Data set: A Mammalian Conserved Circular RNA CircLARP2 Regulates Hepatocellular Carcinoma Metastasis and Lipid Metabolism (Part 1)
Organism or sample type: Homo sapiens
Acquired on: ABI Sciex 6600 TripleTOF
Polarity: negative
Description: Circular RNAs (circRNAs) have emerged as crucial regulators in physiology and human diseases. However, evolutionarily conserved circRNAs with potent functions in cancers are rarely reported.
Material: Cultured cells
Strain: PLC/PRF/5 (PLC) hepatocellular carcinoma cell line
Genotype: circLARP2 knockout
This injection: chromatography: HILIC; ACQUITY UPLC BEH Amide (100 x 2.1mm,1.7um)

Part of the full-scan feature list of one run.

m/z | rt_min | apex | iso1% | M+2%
957.7444 | 6.32 | 1.9e5 | 53 | -
368.2430 | 6.32 | 1.9e5 | - | -
1025.7324 | 6.32 | 1.9e5 | 61 | -
1093.7200 | 6.32 | 1.7e5 | - | -
712.4605 | 6.32 | 1.5e5 | 68 | -
1203.0326 | 6.32 | 1.4e5 | - | -
849.4370 | 6.32 | 1.2e5 | - | -
1031.7491 | 6.32 | 1.2e5 | 89 | -
311.0208 | 6.32 | 1.1e5 | - | -
781.4486 | 6.32 | 1.0e5 | - | -
383.1908 | 6.34 | 4.8e5 | 27 | -
791.4899 | 6.34 | 4.5e5 | - | -
231.9321 | 6.34 | 4.2e5 | 9 | -
889.7575 | 6.34 | 2.0e5 | 62 | -
647.4788 | 6.34 | 1.2e5 | - | -
1123.6786 | 6.36 | 1.1e5 | 61 | -
1352.7741 | 6.43 | 3.4e5 | 67 | 34
309.2811 | 6.45 | 1.7e5 | - | -
806.5582 | 6.45 | 1.1e5 | 54 | -
792.4935 | 6.47 | 2.3e5 | 35 | -
439.2393 | 6.47 | 9.9e4 | - | -
926.5644 | 6.48 | 9.9e4 | 83 | -
694.4692 | 6.50 | 2.0e5 | 48 | -
550.8665 | 6.50 | 1.3e5 | - | -
717.5219 | 6.54 | 8.4e5 | 45 | 14
785.5093 | 6.54 | 1.6e5 | 50 | -
582.8827 | 6.55 | 2.0e5 | - | -
657.5003 | 6.55 | 1.8e5 | - | -
644.8535 | 6.55 | 1.2e5 | - | -
853.4975 | 6.55 | 1.0e5 | - | -
913.5872 | 6.57 | 2.6e5 | 63 | -
508.8779 | 6.59 | 2.3e5 | 12 | -
520.9120 | 6.59 | 2.1e5 | - | -
576.8656 | 6.59 | 1.6e5 | - | -
278.9158 | 6.59 | 1.4e5 | - | -
961.6085 | 6.61 | 8.5e5 | 63 | 19
951.5798 | 6.61 | 6.9e5 | 74 | 50
650.8704 | 6.61 | 1.1e5 | - | -
978.5987 | 6.62 | 1.5e5 | 67 | -
717.4751 | 6.62 | 1.2e5 | 46 | -
1029.5966 | 6.62 | 1.1e5 | 61 | -
420.9083 | 6.64 | 1.9e5 | - | -
352.9212 | 6.64 | 1.2e5 | - | -
505.3344 | 6.66 | 4.9e5 | 35 | -
459.3288 | 6.66 | 2.6e5 | 42 | -
488.8963 | 6.68 | 1.5e5 | - | -
556.8836 | 6.68 | 1.2e5 | - | -
442.8960 | 6.70 | 1.0e5 | - | -
720.4855 | 6.75 | 2.1e5 | 37 | -
482.8791 | 6.77 | 1.4e5 | - | -
926.5652 | 6.78 | 1.3e5 | 46 | -
610.4477 | 6.82 | 1.3e5 | 39 | -
817.5062 | 6.84 | 2.8e5 | 62 | 17
829.4910 | 6.87 | 1.4e5 | 53 | -
504.8674 | 6.89 | 1.1e5 | - | -
588.3671 | 6.91 | 1.2e5 | 43 | -
520.3793 | 6.93 | 6.0e5 | 29 | -
805.4903 | 6.95 | 3.7e5 | 40 | 13
1340.7746 | 6.95 | 2.7e5 | 89 | 31
564.3466 | 6.95 | 1.8e5 | 32 | -
459.3289 | 7.04 | 2.4e5 | 40 | -
855.5064 | 7.05 | 5.0e5 | 49 | -
705.5218 | 7.07 | 8.8e5 | 44 | 11
645.5002 | 7.07 | 2.3e5 | 40 | -
773.5094 | 7.07 | 2.0e5 | 45 | -
1372.8028 | 7.07 | 1.2e5 | 61 | -
841.4981 | 7.07 | 1.1e5 | 58 | -
396.3497 | 7.09 | 4.1e5 | 23 | -
464.3379 | 7.09 | 1.0e5 | - | -
422.3655 | 7.11 | 6.9e5 | 31 | -
490.3533 | 7.12 | 1.5e5 | 39 | -
820.5743 | 7.14 | 1.2e6 | 51 | 15
888.5617 | 7.14 | 2.1e5 | 58 | -
867.5214 | 7.14 | 1.6e5 | 56 | -
956.5488 | 7.14 | 1.0e5 | 68 | -
818.5585 | 7.16 | 1.1e5 | 54 | -
831.5522 | 7.20 | 1.6e5 | 67 | -
694.4332 | 7.20 | 1.0e5 | 41 | -
763.5638 | 7.21 | 7.6e5 | 50 | 12
824.5331 | 7.21 | 4.2e5 | 54 | 14
703.5425 | 7.21 | 1.5e5 | 48 | -
664.4224 | 7.21 | 1.5e5 | 47 | -
720.4851 | 7.21 | 1.2e5 | 52 | -
892.5208 | 7.23 | 1.2e5 | - | -
1243.7217 | 7.25 | 2.0e5 | 64 | 28
780.5199 | 7.25 | 2.0e5 | 42 | -
708.4853 | 7.25 | 1.3e5 | 40 | -
1311.7066 | 7.25 | 1.1e5 | 54 | -
621.4393 | 7.25 | 1.1e5 | 51 | -
796.5165 | 7.32 | 6.5e5 | 45 | 15
717.4746 | 7.32 | 1.9e5 | 44 | -
1370.7850 | 7.34 | 1.1e6 | 69 | 32
731.5377 | 7.34 | 3.7e5 | 46 | 12
864.5044 | 7.34 | 1.1e5 | 51 | -
745.4728 | 7.34 | 1.1e5 | - | -
855.5063 | 7.35 | 1.1e6 | 48 | 15
1438.7730 | 7.35 | 1.9e5 | 105 | 44
923.4948 | 7.35 | 1.5e5 | 62 | -
803.5204 | 7.37 | 1.2e5 | 76 | -
735.5328 | 7.39 | 5.6e5 | 43 | 14
675.5110 | 7.39 | 1.2e5 | 41 | -
690.4548 | 7.41 | 2.3e5 | 52 | -
1167.7054 | 7.44 | 3.3e5 | 58 | 27
1516.8416 | 7.46 | 2.2e5 | 76 | 47
769.5056 | 7.46 | 1.8e5 | - | -
1337.7240 | 7.46 | 1.7e5 | 73 | -
778.5283 | 7.46 | 1.1e5 | 52 | -
1159.6459 | 7.46 | 1.1e5 | 56 | -
1269.7371 | 7.48 | 4.0e5 | 74 | 35
824.5335 | 7.50 | 7.2e5 | 44 | 10
949.5118 | 7.50 | 4.5e5 | 54 | 22
664.4219 | 7.50 | 3.3e5 | 32 | -
694.4326 | 7.50 | 2.1e5 | 42 | -
892.5211 | 7.50 | 1.9e5 | 49 | -
1017.5001 | 7.50 | 1.9e5 | 60 | -
734.5007 | 7.50 | 1.8e5 | - | -
1223.7307 | 7.50 | 1.1e5 | 67 | -
1081.6679 | 7.51 | 2.6e5 | 69 | 38
1085.4827 | 7.51 | 1.2e5 | 46 | -
1035.6623 | 7.53 | 1.8e5 | 57 | -
744.4890 | 7.53 | 1.7e5 | - | -
678.4741 | 7.55 | 3.4e5 | 46 | -
706.5056 | 7.55 | 1.6e5 | 44 | -
843.5076 | 7.55 | 1.4e5 | - | -
720.4488 | 7.57 | 1.8e5 | - | -
894.5839 | 7.57 | 1.3e5 | - | -
780.4850 | 7.57 | 1.2e5 | 67 | -
652.4582 | 7.59 | 8.2e5 | 36 | -
1370.7842 | 7.59 | 4.1e5 | 62 | 28
756.5210 | 7.59 | 1.7e5 | - | -
1355.2903 | 7.61 | 8.5e5 | 46 | -
1490.7645 | 7.61 | 8.1e5 | 87 | 41
829.5358 | 7.61 | 3.6e5 | 47 | -
1484.7484 | 7.61 | 3.0e5 | 75 | 42
743.4897 | 7.61 | 2.8e5 | - | -
1558.7535 | 7.61 | 2.4e5 | 88 | -
1412.7494 | 7.61 | 2.1e5 | 71 | -
1108.6285 | 7.61 | 1.9e5 | - | -
994.6344 | 7.61 | 1.9e5 | 55 | -
1506.7365 | 7.61 | 1.8e5 | 88 | 84
1552.7345 | 7.61 | 1.8e5 | 104 | -
592.4371 | 7.61 | 1.5e5 | - | -
793.5055 | 7.62 | 1.0e6 | - | -
1040.6413 | 7.62 | 8.4e5 | 56 | 20
794.5104 | 7.62 | 8.3e5 | 41 | -
1423.2773 | 7.62 | 4.0e5 | 36 | -
1388.7812 | 7.62 | 3.9e5 | 157 | -
701.5264 | 7.62 | 3.7e5 | 46 | -
1457.2740 | 7.62 | 2.4e5 | 67 | -
897.5228 | 7.62 | 2.1e5 | - | -
1457.7746 | 7.62 | 2.1e5 | - | -
1438.7546 | 7.62 | 2.0e5 | 117 | 49
770.5032 | 7.62 | 2.0e5 | - | -
1420.2699 | 7.62 | 1.9e5 | - | -
1384.7678 | 7.62 | 1.8e5 | - | -
401.0791 | 7.62 | 1.5e5 | - | -
861.4932 | 7.62 | 1.3e5 | - | -
1407.7005 | 7.62 | 1.1e5 | 109 | -
1415.7520 | 7.62 | 1.1e5 | - | -
1481.7420 | 7.62 | 1.0e5 | - | -
1091.4718 | 7.64 | 1.0e5 | - | -
887.5086 | 7.66 | 8.2e5 | 57 | 20
851.5526 | 7.66 | 1.3e5 | - | -
800.5383 | 7.66 | 1.2e5 | - | -
956.5645 | 7.66 | 1.1e5 | - | -
794.5586 | 7.68 | 4.4e5 | 45 | -
1023.4844 | 7.68 | 1.6e5 | - | -
901.5484 | 7.68 | 1.4e5 | - | -
1017.4643 | 7.68 | 1.2e5 | - | -
1085.4538 | 7.68 | 1.0e5 | - | -
922.5642 | 7.70 | 3.8e5 | 54 | -
955.4963 | 7.70 | 3.4e5 | 49 | -
937.5097 | 7.70 | 1.5e5 | - | -
760.5598 | 7.70 | 1.1e5 | - | -
787.4785 | 7.70 | 1.1e5 | - | -
869.5220 | 7.72 | 9.4e5 | 51 | 14
719.4903 | 7.72 | 7.8e5 | 46 | 12
1516.8408 | 7.72 | 1.8e5 | 89 | -
814.4952 | 7.72 | 1.7e5 | - | -
1236.6910 | 7.72 | 1.7e5 | - | -
949.4741 | 7.72 | 1.4e5 | 82 | -
806.5004 | 7.72 | 1.3e5 | - | -
576.8657 | 7.72 | 1.2e5 | - | -
1143.6506 | 7.73 | 1.2e6 | 68 | 27
1167.7051 | 7.73 | 9.5e5 | 65 | 25
1219.6968 | 7.73 | 7.7e5 | 69 | 21
1287.6829 | 7.73 | 4.0e5 | 52 | -
446.3781 | 7.73 | 3.9e5 | 42 | -
1107.6838 | 7.73 | 3.1e5 | 62 | -
1061.6779 | 7.75 | 2.1e5 | - | -
777.4958 | 7.77 | 4.3e5 | 39 | 43
230.9562 | 7.77 | 3.1e5 | - | -
847.4817 | 7.77 | 1.2e5 | - | -
924.5033 | 7.79 | 3.9e5 | - | -
666.4528 | 7.79 | 3.5e5 | - | -
991.4869 | 7.79 | 3.2e5 | - | -
874.5935 | 7.79 | 1.7e5 | - | -
709.5083 | 7.80 | 9.1e5 | 55 | 35
734.4777 | 7.80 | 8.5e5 | 42 | 17
917.4829 | 7.80 | 7.7e5 | 54 | -
920.5979 | 7.80 | 3.3e5 | - | -
1053.4582 | 7.80 | 2.5e5 | - | -
939.4743 | 7.80 | 1.8e5 | - | -
901.5050 | 7.80 | 1.6e5 | - | -
849.4952 | 7.82 | 1.3e6 | 40 | 11
1066.6560 | 7.82 | 8.6e5 | 57 | 33
1462.0618 | 7.82 | 8.1e5 | 87 | 43
1530.0504 | 7.82 | 3.7e5 | 95 | 50
833.5164 | 7.82 | 3.5e5 | - | -
660.4652 | 7.82 | 3.0e5 | 28 | -
760.5158 | 7.82 | 2.7e5 | - | -
864.4614 | 7.82 | 2.1e5 | 76 | -
564.4054 | 7.82 | 1.9e5 | - | -
767.5301 | 7.82 | 1.7e5 | - | -
923.5002 | 7.84 | 8.8e5 | - | -
985.4704 | 7.84 | 4.4e5 | 57 | -
736.5275 | 7.84 | 3.8e5 | 52 | -
1380.8043 | 7.84 | 3.5e5 | 80 | -
803.4985 | 7.84 | 2.9e5 | - | -
845.4832 | 7.84 | 2.9e5 | - | -
771.5037 | 7.84 | 2.7e5 | - | -
1020.6505 | 7.84 | 2.3e5 | - | -
1497.0676 | 7.84 | 2.0e5 | 90 | -
872.4971 | 7.84 | 1.7e5 | - | -
835.5171 | 7.84 | 1.7e5 | - | -
992.4905 | 7.84 | 1.6e5 | - | -
933.4540 | 7.84 | 1.1e5 | - | -
762.5111 | 7.86 | 5.4e5 | 64 | -
958.5071 | 7.86 | 2.3e5 | - | -
1059.4757 | 7.86 | 1.8e5 | - | -
774.5234 | 7.86 | 1.3e5 | - | -
831.5060 | 7.87 | 9.9e5 | 50 | -
890.5196 | 7.87 | 5.6e5 | 59 | -
820.5734 | 7.87 | 3.9e5 | 54 | -
766.5269 | 7.87 | 3.0e5 | - | -
838.5489 | 7.87 | 1.7e5 | - | -
1397.0358 | 7.89 | 4.0e5 | 103 | -
813.4951 | 7.89 | 3.1e5 | - | -
1465.0257 | 7.89 | 2.7e5 | 93 | 63
778.5159 | 7.89 | 2.4e5 | - | -
832.5809 | 7.91 | 9.3e5 | 34 | -
852.4590 | 7.93 | 5.8e5 | 51 | -
712.4706 | 7.93 | 5.4e5 | 46 | 39
926.4632 | 7.93 | 5.3e5 | 50 | -
1400.0003 | 7.93 | 4.9e5 | 95 | 33
920.4466 | 7.93 | 4.8e5 | 47 | -
1467.9880 | 7.93 | 3.5e5 | - | -
994.4507 | 7.93 | 2.8e5 | - | -
780.4587 | 7.93 | 2.8e5 | 34 | -
739.4896 | 7.93 | 2.6e5 | - | -
836.4798 | 7.93 | 1.6e5 | 53 | -
722.1416 | 7.93 | 1.5e5 | - | -
875.4617 | 7.93 | 1.3e5 | - | -
384.9366 | 7.93 | 1.3e5 | - | -
988.4332 | 7.95 | 3.4e5 | 42 | -
946.5737 | 7.95 | 2.1e5 | - | -
848.4468 | 7.95 | 1.6e5 | - | -
806.4611 | 7.95 | 1.6e5 | 57 | -
1056.4201 | 7.95 | 1.5e5 | - | -
1178.7280 | 7.95 | 1.3e5 | - | -
940.5702 | 7.96 | 8.5e5 | 55 | 19
794.5585 | 7.96 | 4.6e5 | - | -
256.9558 | 7.96 | 4.0e5 | - | -
1257.7366 | 7.96 | 2.0e5 | 89 | -
984.5248 | 7.96 | 1.5e5 | - | -
1423.0540 | 7.98 | 4.8e5 | 120 | 51
975.5257 | 7.98 | 3.7e5 | - | -
1491.0425 | 7.98 | 3.6e5 | 81 | 29
868.5744 | 7.98 | 2.9e5 | 63 | -
1017.5010 | 7.98 | 2.0e5 | - | -
1559.0295 | 7.98 | 1.3e5 | - | -
1011.4868 | 8.00 | 3.1e5 | 32 | -
810.5307 | 8.00 | 2.9e5 | 49 | -
1446.1071 | 8.01 | 1.3e6 | 104 | 51
916.5349 | 8.01 | 4.9e5 | 50 | -
949.5148 | 8.01 | 4.8e5 | 67 | -
845.5358 | 8.01 | 4.6e5 | - | -
762.5437 | 8.01 | 3.0e5 | 40 | -
830.5280 | 8.01 | 2.3e5 | - | -
1582.0785 | 8.01 | 2.3e5 | 141 | -
1549.0994 | 8.01 | 2.3e5 | - | -
745.1668 | 8.01 | 1.9e5 | - | -
871.4985 | 8.01 | 1.9e5 | - | -
890.4775 | 8.01 | 1.8e5 | - | -
875.5113 | 8.03 | 8.5e5 | 55 | -
735.5242 | 8.03 | 7.7e5 | - | -
1514.0944 | 8.03 | 7.3e5 | 74 | 36
943.4992 | 8.03 | 5.7e5 | 50 | -
792.5427 | 8.03 | 4.1e5 | 51 | -
898.5644 | 8.03 | 3.6e5 | 71 | -
803.5113 | 8.03 | 3.6e5 | 58 | 24
737.5237 | 8.03 | 2.6e5 | - | -
861.5285 | 8.03 | 1.9e5 | - | -
761.5171 | 8.03 | 1.0e5 | - | -
745.9185 | 8.05 | 2.8e5 | 39 | -
1507.0540 | 8.05 | 1.7e5 | 96 | -
732.5255 | 8.05 | 1.6e5 | - | -
526.4494 | 8.07 | 2.6e5 | - | -
337.3123 | 8.07 | 2.3e5 | - | -
1586.0476 | 8.07 | 1.7e5 | - | -
1356.8049 | 8.08 | 1.1e6 | 70 | 33
1449.0697 | 8.08 | 9.8e5 | 93 | 42
1517.0550 | 8.08 | 3.4e5 | 118 | 75
828.4817 | 8.08 | 3.1e5 | - | -
878.4743 | 8.10 | 5.9e5 | 50 | -
738.4858 | 8.10 | 5.0e5 | 51 | 40
706.4693 | 8.10 | 3.3e5 | - | -
765.5056 | 8.10 | 2.3e5 | 43 | -
756.4843 | 8.10 | 1.7e5 | - | -
904.6035 | 8.12 | 1.3e6 | 57 | 15
884.4914 | 8.12 | 1.3e6 | 42 | 22
1452.0298 | 8.12 | 9.4e5 | 75 | 46
858.5951 | 8.12 | 5.0e5 | 63 | -
946.4621 | 8.12 | 4.6e5 | 43 | -
952.4789 | 8.12 | 4.0e5 | 54 | -
1520.0191 | 8.12 | 4.0e5 | 111 | -
1014.4490 | 8.12 | 2.3e5 | - | -
748.8820 | 8.12 | 2.2e5 | - | -
1588.0110 | 8.12 | 2.0e5 | - | -
1020.4658 | 8.12 | 1.9e5 | - | -
862.4946 | 8.12 | 1.8e5 | - | -
972.5904 | 8.12 | 1.5e5 | - | -
1510.0038 | 8.12 | 1.4e5 | - | -
763.5632 | 8.14 | 3.0e5 | 51 | -
1536.0322 | 8.14 | 2.2e5 | 113 | -
838.5490 | 8.14 | 1.8e5 | - | -
923.4902 | 8.14 | 1.4e5 | - | -
837.5482 | 8.14 | 1.3e5 | - | -
236.1058 | 8.14 | 1.1e5 | - | -
760.5528 | 8.16 | 2.4e5 | - | -
1561.0374 | 8.17 | 5.1e5 | 97 | 54
854.4981 | 8.17 | 4.7e5 | 54 | -
852.5638 | 8.17 | 4.2e5 | - | -
1153.7256 | 8.17 | 3.3e5 | 69 | -
895.5382 | 8.17 | 2.5e5 | 53 | -
1629.0245 | 8.17 | 2.0e5 | 142 | 54
734.4794 | 8.19 | 8.1e5 | 45 | -
993.4967 | 8.19 | 7.8e5 | 61 | 14
987.4800 | 8.19 | 4.6e5 | 59 | -
1055.4667 | 8.19 | 3.2e5 | 56 | -
1716.0452 | 8.19 | 2.6e5 | 100 | 86
1692.0444 | 8.19 | 2.2e5 | - | -
1061.4844 | 8.19 | 2.1e5 | 75 | -
917.4794 | 8.19 | 1.9e5 | - | -
915.4809 | 8.19 | 1.8e5 | - | -
692.4530 | 8.19 | 1.5e5 | - | -
963.4797 | 8.19 | 1.4e5 | - | -
1559.0778 | 8.19 | 1.1e5 | - | -
901.5097 | 8.21 | 1.2e6 | 43 | 21
866.5198 | 8.21 | 4.1e5 | 44 | -
738.5141 | 8.21 | 3.9e5 | - | -
969.4969 | 8.21 | 3.1e5 | 66 | -
712.5392 | 8.21 | 2.9e5 | 42 | -
1095.6830 | 8.21 | 1.7e5 | - | -
916.4772 | 8.21 | 1.7e5 | - | -
857.0721 | 8.21 | 1.4e5 | - | -
722.4663 | 8.21 | 1.2e5 | - | -
782.5585 | 8.22 | 7.6e5 | 49 | -
758.5436 | 8.22 | 3.9e5 | - | -
922.4861 | 8.22 | 1.8e5 | - | -
693.4728 | 8.24 | 2.4e5 | - | -
1742.0621 | 8.24 | 2.2e5 | 86 | -
311.1694 | 8.24 | 1.0e5 | - | -
657.4995 | 8.26 | 2.2e5 | - | -
1613.0687 | 8.28 | 1.0e6 | 93 | 41
231.9320 | 8.28 | 9.5e5 | - | -
1587.0518 | 8.28 | 5.1e5 | 104 | 50
875.5668 | 8.28 | 4.8e5 | - | -
1504.0632 | 8.28 | 3.4e5 | 93 | 60
552.4651 | 8.28 | 3.1e5 | 57 | -
1368.8038 | 8.28 | 2.6e5 | 101 | -
1478.0478 | 8.28 | 2.6e5 | 95 | -
968.5089 | 8.28 | 1.7e5 | - | -
1013.4963 | 8.29 | 7.9e5 | 54 | -
1054.6571 | 8.29 | 5.9e5 | 50 | -
778.5629 | 8.29 | 3.9e5 | 61 | -
878.5805 | 8.29 | 3.3e5 | - | -
634.4471 | 8.29 | 1.7e5 | - | -
718.4690 | 8.29 | 1.4e5 | - | -
217.8846 | 8.29 | 1.4e5 | - | -
712.4947 | 8.29 | 1.0e5 | - | -
1768.0807 | 8.31 | 7.5e5 | 114 | 74
759.5207 | 8.31 | 5.0e5 | - | -
1790.0618 | 8.31 | 2.2e5 | - | -
311.0205 | 8.31 | 2.0e5 | - | -
1719.0651 | 8.31 | 1.6e5 | - | -
401.0790 | 8.31 | 1.6e5 | - | -
1657.0459 | 8.31 | 1.6e5 | - | -
774.1419 | 8.31 | 1.2e5 | - | -
1019.5123 | 8.33 | 9.3e5 | 59 | 32
1081.4828 | 8.33 | 4.1e5 | 49 | -
883.0622 | 8.33 | 3.4e5 | - | -
941.4920 | 8.33 | 2.8e5 | 71 | -
1681.0564 | 8.33 | 2.7e5 | 99 | -
1087.4993 | 8.33 | 2.6e5 | 71 | -
967.4965 | 8.33 | 2.4e5 | - | -
1645.0391 | 8.33 | 2.1e5 | 57 | -
1619.0320 | 8.33 | 1.2e5 | - | -
661.5308 | 8.35 | 8.5e5 | 47 | -
810.5171 | 8.35 | 4.1e5 | 59 | -
